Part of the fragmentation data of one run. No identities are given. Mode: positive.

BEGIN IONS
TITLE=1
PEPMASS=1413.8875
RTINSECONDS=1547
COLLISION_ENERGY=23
236.0914 81
291.9773 84
317.9438 84
358.3408 78
587.4272 86
774.2355 82
774.7778 79
806.8375 79
814.9572 100
821.6643 83
1411.7592 95
END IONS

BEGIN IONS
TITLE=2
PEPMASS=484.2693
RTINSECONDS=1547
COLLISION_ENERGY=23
148.8142 38
291.1194 41
438.1335 42
484.2747 100
END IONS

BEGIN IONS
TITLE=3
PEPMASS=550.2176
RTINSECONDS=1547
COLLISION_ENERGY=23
76.9717 100
104.0957 83
191.0763 80
202.9981 83
230.0256 71
275.8640 79
END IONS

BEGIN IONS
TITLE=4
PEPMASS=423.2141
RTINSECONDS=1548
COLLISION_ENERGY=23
72.9801 7
83.8853 6
153.9573 7
183.9985 7
202.0657 12
311.8018 7
350.2058 8
423.2140 100
END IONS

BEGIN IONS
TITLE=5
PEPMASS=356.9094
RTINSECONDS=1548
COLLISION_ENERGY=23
51.9577 92
53.9345 85
62.0149 91
73.0468 100
110.1059 82
113.0149 91
257.7402 79
END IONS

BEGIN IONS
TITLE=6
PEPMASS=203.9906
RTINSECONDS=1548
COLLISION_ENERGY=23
65.9757 9
72.0308 9
84.0073 9
203.9905 100
END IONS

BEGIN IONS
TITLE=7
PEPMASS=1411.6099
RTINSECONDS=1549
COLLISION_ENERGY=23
176.0392 83
200.1239 88
227.1445 84
351.1058 91
774.1174 94
968.5204 100
END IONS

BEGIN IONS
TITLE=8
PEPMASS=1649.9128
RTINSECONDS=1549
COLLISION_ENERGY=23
174.2192 74
212.8567 78
229.1155 74
264.1082 83
268.5490 88
289.8073 79
425.0077 77
537.1161 87
645.7062 84
661.9062 91
917.2310 98
1018.3698 100
END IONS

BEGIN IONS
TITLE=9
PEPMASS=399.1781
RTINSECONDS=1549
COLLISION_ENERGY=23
58.9757 3
81.0338 2
88.0959 2
262.0966 3
287.0145 2
364.1651 2
390.3240 3
399.1778 100
END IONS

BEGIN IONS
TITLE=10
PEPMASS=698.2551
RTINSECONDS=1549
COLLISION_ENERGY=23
105.9996 40
221.0848 64
239.0940 54
292.9583 39
295.1042 100
299.0622 66
369.1218 93
481.5439 38
553.4905 40
END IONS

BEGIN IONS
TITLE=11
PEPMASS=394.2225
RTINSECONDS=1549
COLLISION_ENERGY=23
65.9414 100
125.1445 89
148.9039 84
149.1875 86
160.2093 93
214.0057 92
244.2622 88
328.9144 100
END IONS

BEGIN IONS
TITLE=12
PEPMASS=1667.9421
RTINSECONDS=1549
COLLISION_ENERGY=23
150.8021 88
187.9742 72
229.8624 92
253.0313 86
265.9767 85
269.7402 87
282.9280 77
349.7188 78
435.5289 88
607.5450 95
804.4775 86
817.9442 88
1175.9995 87
1331.3130 88
1500.7170 100
END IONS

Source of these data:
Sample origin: Homo sapiens
Acquired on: Thermo Orbitrap Exploris 240
Material: cultured fibroblast cells
Treatment: HCMV infection (TB40/E-GFP)
Time: 48 hours post infection
Strain: HFF-hTERT fibroblasts
Study: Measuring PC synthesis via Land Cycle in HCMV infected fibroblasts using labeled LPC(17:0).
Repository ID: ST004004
